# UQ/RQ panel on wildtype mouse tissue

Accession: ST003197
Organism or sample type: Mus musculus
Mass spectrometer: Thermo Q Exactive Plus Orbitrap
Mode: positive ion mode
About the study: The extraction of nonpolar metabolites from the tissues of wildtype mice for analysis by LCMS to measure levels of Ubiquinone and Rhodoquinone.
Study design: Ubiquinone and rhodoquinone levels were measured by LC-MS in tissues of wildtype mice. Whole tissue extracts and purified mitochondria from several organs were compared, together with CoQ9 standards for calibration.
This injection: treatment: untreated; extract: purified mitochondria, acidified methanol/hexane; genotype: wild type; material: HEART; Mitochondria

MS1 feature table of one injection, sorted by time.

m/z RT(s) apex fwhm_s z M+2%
977.754 354 4.5e4 16 1 -
983.675 354 3.9e4 4 1 51
904.810 354 3.5e4 6 - -
911.726 355 6.9e4 6 1 -
889.661 355 4.7e4 4 - -
917.822 355 3.0e4 2 - -
746.555 355 1.8e4 3 - -
937.724 355 4.3e4 22 - -
938.747 355 3.2e4 15 - -
934.806 355 2.8e4 6 - -
762.564 355 2.0e4 31 1 -
885.712 356 5.3e4 6 1 -
880.770 356 4.3e4 12 1 46
796.528 356 4.0e4 66 - -
908.790 356 3.8e4 7 - -
993.730 356 2.7e4 6 1 51
914.754 356 2.3e4 6 - -
617.507 356 2.2e4 3 - -
854.739 356 2.0e4 6 1 -
791.558 356 1.9e4 50 - -
649.437 357 1.7e4 6 - -
861.682 357 2.9e4 6 - -
883.767 357 2.5e4 6 - -
686.407 358 7.3e4 74 - -
862.675 358 5.7e4 7 1 -
713.444 358 3.2e4 42 - -
750.522 358 3.0e4 4 - -
746.563 358 2.7e4 37 - -
818.472 358 2.7e4 7 - -
883.755 358 2.7e4 11 - -
687.385 358 2.6e4 12 - -
910.784 358 2.4e4 14 - -
940.770 358 2.3e4 8 - -
605.412 358 2.2e4 19 - -
689.522 358 2.1e4 51 - -
777.581 358 2.1e4 17 - -
790.589 358 2.0e4 33 - -
858.664 358 2.0e4 12 - -
707.477 358 1.9e4 10 - -
661.508 358 1.9e4 5 - -
753.512 359 3.2e4 69 - -
879.760 359 3.0e4 7 - -
660.668 359 2.0e4 8 1 -
848.782 359 2.0e4 12 - -
827.725 359 1.9e4 19 - -
840.668 360 6.5e4 7 1 28
959.680 360 5.2e4 9 1 57
911.709 360 5.2e4 10 - -
894.813 360 3.4e4 9 - -
631.625 360 2.6e4 52 - -
772.617 360 1.7e4 7 - -
626.396 361 1.7e4 42 - -
645.502 361 2.1e4 15 - -
815.643 361 1.8e4 7 1 -
908.631 361 1.6e4 4 - -
797.664 362 6.5e4 6 1 -
813.629 362 5.5e4 6 1 -
907.648 362 3.8e4 12 - -
787.613 362 3.0e4 13 - -
766.692 362 3.0e4 7 1 -
750.527 362 2.6e4 30 - -
944.695 363 3.6e4 7 - -
915.725 363 2.6e4 7 - -
693.467 363 1.7e4 44 - -
854.735 363 1.6e4 10 - -
810.550 363 3.5e4 17 - -
710.514 363 2.4e4 6 - -
700.560 363 1.8e4 12 - -
933.663 364 5.6e4 9 1 61
665.585 364 2.8e4 14 - -
772.636 364 1.7e4 5 - -
779.152 365 4.9e4 6 - -
780.155 365 4.5e4 6 1 30
611.616 365 2.9e4 6 - -
853.739 365 2.7e4 17 - -
912.722 365 2.3e4 7 - -
835.577 365 2.3e4 7 - -
887.711 365 1.9e4 8 - -
677.481 365 1.8e4 33 - -
673.535 365 1.7e4 8 - -
760.453 365 1.7e4 4 - -
738.540 365 1.6e4 46 - -
967.662 365 1.6e4 9 - -
947.767 365 3.2e4 6 - -
841.683 365 2.8e4 5 - -
727.460 365 1.7e4 42 - -
682.488 366 2.4e4 28 - -
940.769 366 2.1e4 4 - -
879.606 366 1.7e4 9 - -
836.743 366 3.8e4 7 1 -
661.500 366 2.6e4 35 - -
832.631 366 1.9e4 31 - -
909.784 367 3.4e4 7 1 -
908.792 367 3.1e4 3 - -
934.817 367 2.3e4 3 - -
751.526 367 1.9e4 12 - -
936.827 367 1.8e4 6 - -
659.512 367 1.7e4 28 - -
891.659 368 7.0e4 7 - -
808.661 368 3.2e4 6 1 -
939.741 368 3.4e4 11 - -
882.771 368 2.4e4 6 - -
643.517 368 1.6e4 39 - -
914.738 369 2.7e4 10 - -
883.768 369 2.4e4 5 - -
945.697 369 4.8e4 10 - -
876.696 369 3.7e4 6 - -
794.645 369 3.4e4 3 - -
946.876 369 3.2e4 5 - -
937.712 369 2.3e4 6 - -
720.731 369 2.3e4 12 - -
789.614 369 1.9e4 19 - -
987.684 369 1.8e4 4 - -
725.684 369 1.7e4 10 - -
605.533 370 1.7e4 34 - -
810.562 371 2.6e4 2 - -
792.591 371 3.0e4 17 - -
610.615 372 5.3e4 10 - -
689.532 372 1.8e4 8 - -
946.723 373 2.1e4 3 - -
726.461 373 1.9e4 35 - -
884.779 373 7.1e4 8 1 23
889.721 373 3.4e4 9 - -
905.695 373 2.4e4 4 - -
911.722 373 2.1e4 7 - -
906.682 373 2.0e4 8 - -
918.697 374 6.0e4 3 - -
832.755 374 4.5e4 7 1 -
635.466 374 2.9e4 9 - -
806.734 374 2.7e4 9 1 -
837.703 374 2.4e4 6 - -
811.696 374 1.8e4 7 - -
960.684 374 1.7e4 9 - -
891.673 375 4.4e4 6 - -
879.687 375 3.8e4 4 - -
860.783 375 2.2e4 7 - -
907.658 375 2.1e4 19 - -
793.600 375 1.9e4 10 1 -
853.661 375 1.9e4 4 - -
885.652 376 3.6e4 4 - -
807.742 376 1.9e4 5 - -
835.575 376 1.8e4 7 - -
827.648 376 1.7e4 5 1 -
687.407 376 1.7e4 4 - -
919.689 377 5.1e4 4 - -
912.770 377 1.6e4 12 - -
727.581 377 1.6e4 5 - -
771.637 377 4.3e4 10 - -
910.796 377 2.5e4 10 - -
728.583 377 1.9e4 5 - -
601.465 378 1.7e4 3 - -
939.770 379 2.2e4 5 1 -
818.474 379 1.9e4 87 - -
631.549 379 1.7e4 12 - -
733.545 379 1.6e4 25 - -
979.773 379 5.3e4 8 1 -
985.693 379 4.1e4 9 1 66
995.740 379 4.1e4 9 - -
772.637 379 2.6e4 9 - -
710.510 379 2.6e4 36 - -
939.754 379 2.5e4 10 - -
797.536 379 1.6e4 10 - -
731.501 379 1.6e4 5 - -
996.758 380 2.2e4 8 1 -
673.537 380 1.8e4 7 - -
797.524 380 1.6e4 6 - -
723.509 381 3.5e4 100 - -
767.530 381 2.3e4 88 - -
818.461 381 2.0e4 5 - -
814.638 381 2.0e4 14 - -
861.497 381 1.9e4 23 - -
914.744 381 1.7e4 5 - -
714.589 381 2.8e4 9 - -
615.624 382 4.2e4 13 - -
721.497 383 1.7e4 12 - -
734.744 384 4.2e4 9 - -
649.431 384 2.6e4 7 - -
772.625 384 2.0e4 7 - -
761.583 384 1.8e4 48 - -
749.540 384 1.7e4 11 - -
719.554 384 1.7e4 7 - -
941.769 384 1.7e4 5 - -
915.731 384 2.3e4 15 - -
964.692 384 2.2e4 14 - -
689.518 384 1.9e4 6 - -
961.695 385 6.6e4 9 1 52
669.423 385 4.4e4 65 - -
717.710 385 2.5e4 8 1 -
871.732 385 2.5e4 11 - -
645.502 385 2.4e4 62 - -
792.573 385 2.4e4 4 - -
707.476 385 1.6e4 7 - -
600.606 385 1.6e4 31 - -
732.556 385 3.6e4 181 - -
635.463 385 3.5e4 167 - -
602.522 385 3.2e4 4 - -
735.746 385 2.7e4 7 1 -
748.548 385 2.6e4 18 - -
811.556 385 1.8e4 17 - -
601.528 386 6.6e4 6 - -
881.767 386 3.0e4 14 1 -
713.444 386 3.0e4 18 - -
855.752 386 2.8e4 18 - -
687.395 386 2.3e4 9 - -
629.503 386 2.0e4 76 - -
775.577 386 2.0e4 30 - -
790.593 386 1.7e4 15 - -
880.750 387 5.2e4 9 - -
757.467 387 2.3e4 21 - -
911.696 387 2.0e4 4 - -
951.656 387 1.7e4 9 - -
885.701 387 1.6e4 7 - -
742.623 387 1.9e4 9 - -
673.524 387 1.8e4 23 - -
751.525 388 2.1e4 105 - -
854.729 389 3.2e4 9 - -
876.814 389 2.7e4 15 - -
744.581 389 2.2e4 41 - -
649.440 389 2.1e4 4 1 -
611.589 389 4.5e4 11 - -
909.667 389 3.6e4 15 - -
614.486 389 3.0e4 46 - -
694.634 389 2.8e4 9 - -
605.414 389 2.4e4 33 - -
797.524 389 1.9e4 6 - -
717.553 389 1.8e4 12 - -
844.670 389 1.6e4 9 - -
935.684 390 6.7e4 14 1 54
788.613 390 2.7e4 36 - -
665.597 390 1.7e4 6 - -
804.604 390 1.7e4 108 - -
794.730 390 7.3e4 7 1 -
938.696 390 1.8e4 9 - -
719.545 390 1.6e4 15 - -
799.681 391 5.2e4 6 1 -
815.653 391 4.3e4 9 1 -
656.524 391 2.0e4 66 - -
937.670 392 2.9e4 4 - -
797.542 392 1.6e4 34 - -
649.432 392 2.0e4 10 - -
884.666 393 2.5e4 4 - -
910.668 393 2.2e4 10 - -
687.387 393 1.9e4 4 - -
964.712 393 1.7e4 5 - -
686.628 393 3.3e4 5 - -
642.608 393 2.6e4 19 - -
941.763 393 1.8e4 6 - -
673.532 393 1.8e4 21 - -
662.609 393 1.7e4 22 - -
954.835 394 1.8e4 11 - -
943.757 395 3.1e4 6 - -
643.366 395 2.1e4 23 - -
609.610 395 2.1e4 6 - -
659.509 395 1.9e4 44 - -
762.561 395 1.9e4 26 - -
666.609 395 6.4e4 20 - -
909.679 395 3.4e4 7 - -
626.580 395 3.2e4 23 - -
702.410 395 2.2e4 34 - -
883.670 395 2.1e4 6 - -
636.590 396 5.2e4 14 1 -
931.765 396 4.4e4 16 - -
957.773 396 3.5e4 10 - -
624.597 396 3.1e4 25 - -
748.550 396 2.9e4 62 - -
744.573 396 1.8e4 4 - -
858.669 396 1.8e4 28 - -
692.619 397 2.1e4 30 - -
854.569 397 1.7e4 6 - -
915.752 397 1.7e4 4 - -
923.784 397 3.0e4 11 - -
695.638 397 2.6e4 23 - -
767.523 397 1.8e4 6 - -
948.715 397 1.8e4 6 - -
654.607 398 5.4e4 23 - -
608.604 398 3.1e4 26 - -
750.523 398 2.7e4 98 - -
922.704 398 2.3e4 3 - -
941.748 398 1.8e4 4 - -
987.710 398 2.6e4 9 1 76
609.601 398 2.0e4 6 - -
655.611 400 2.7e4 24 - -
694.633 400 4.8e4 24 - -
670.626 400 4.2e4 25 1 -
921.705 400 4.2e4 9 - -
879.607 400 2.9e4 5 - -
918.816 400 2.4e4 8 - -
661.513 400 1.9e4 3 - -
674.510 400 1.6e4 16 - -
912.812 401 4.6e4 9 1 50
961.690 401 2.3e4 6 - -
920.866 401 1.7e4 3 - -
933.715 401 2.3e4 9 1 -
897.759 402 4.0e4 14 - -
907.715 404 6.3e4 8 1 -
867.708 404 4.0e4 4 - -
753.517 404 2.4e4 6 1 -
710.507 404 2.3e4 42 - -
793.583 404 1.8e4 7 - -
855.687 405 5.3e4 7 1 33
909.692 405 2.8e4 10 - -
642.498 405 2.7e4 23 - -
974.753 405 2.4e4 14 1 -
746.570 405 1.8e4 7 - -
854.581 405 1.7e4 29 - -
721.497 405 1.6e4 42 - -
664.621 405 5.2e4 26 - -
636.598 405 4.2e4 10 - -
667.633 405 3.2e4 2 - -
652.634 405 2.3e4 11 - -
835.584 405 2.3e4 18 - -
880.621 406 3.4e4 12 - -
792.578 406 2.3e4 17 - -
642.599 406 2.0e4 10 - -
846.769 406 1.9e4 6 - -
829.669 406 1.8e4 8 - -
943.719 406 1.6e4 3 - -
808.744 406 3.2e4 8 1 -
813.695 406 2.1e4 6 - -
601.467 406 1.8e4 12 - -
615.588 407 4.4e4 26 - -
976.837 408 5.6e4 17 1 -
698.659 408 3.0e4 16 - -
981.790 409 4.5e4 14 1 -
997.764 409 2.8e4 6 - -
618.633 409 2.3e4 22 - -
792.585 409 2.3e4 6 - -
788.606 409 2.2e4 6 - -
605.413 409 2.1e4 54 - -
819.603 409 2.0e4 18 - -
631.624 409 2.7e4 35 - -
604.612 409 2.6e4 16 - -
677.473 409 1.9e4 15 - -
911.701 409 1.9e4 6 - -
948.723 409 1.9e4 7 - -
943.744 409 1.7e4 6 - -
793.584 411 1.8e4 8 - -
963.716 412 5.6e4 11 - -
832.633 412 1.7e4 23 - -
631.639 413 3.2e4 17 - -
938.686 413 2.5e4 4 - -
990.732 413 2.4e4 10 - -
928.842 414 5.0e4 10 - -
964.712 414 4.8e4 15 1 40
686.401 414 4.8e4 20 - -
649.437 414 2.4e4 27 - -
894.712 414 2.4e4 9 - -
687.387 414 2.2e4 9 - -
604.609 414 1.7e4 6 1 -
626.397 414 1.7e4 12 - -
600.471 414 4.4e4 196 - -
604.524 414 4.0e4 46 - -
642.512 414 3.8e4 171 - -
669.429 414 3.3e4 17 - -
643.367 414 2.4e4 20 - -
835.574 414 2.2e4 8 - -
883.783 415 1.9e4 5 - -
899.752 416 2.5e4 8 - -
687.400 416 2.3e4 16 - -
767.531 416 2.3e4 62 - -
677.486 416 2.0e4 19 - -
619.430 416 1.9e4 6 - -
693.468 416 1.8e4 12 - -
615.622 416 3.5e4 10 - -
702.534 416 3.0e4 85 - -
904.843 416 2.4e4 9 - -
790.585 416 2.0e4 50 - -
791.558 416 1.7e4 51 - -
614.483 417 3.6e4 87 - -
625.399 417 4.8e4 177 - -
689.525 417 2.1e4 52 - -
878.819 417 2.0e4 5 - -
811.559 418 1.9e4 35 - -
733.549 418 1.7e4 22 - -
686.541 419 2.7e4 29 - -
710.498 419 1.9e4 8 - -
792.581 419 1.9e4 5 - -
753.513 420 3.0e4 90 - -
686.529 420 2.7e4 8 - -
688.523 421 4.0e4 268 - -
796.530 421 3.9e4 71 - -
793.572 421 2.2e4 8 - -
673.541 421 2.2e4 6 - -
863.615 421 2.2e4 15 - -
909.688 421 1.8e4 12 - -
908.787 421 1.6e4 4 - -
873.718 421 1.6e4 7 - -
937.701 421 4.8e4 23 1 61
919.701 421 1.9e4 6 - -
777.580 421 1.9e4 68 - -
920.709 421 1.9e4 8 - -
917.700 421 1.6e4 16 - -
829.723 422 3.6e4 9 - -
845.695 422 3.2e4 8 - -
928.833 422 2.3e4 4 - -
701.401 422 2.8e4 3 - -
913.681 422 2.7e4 9 - -
788.607 422 2.2e4 7 1 -
920.696 424 2.2e4 16 - -
776.589 424 1.9e4 4 - -
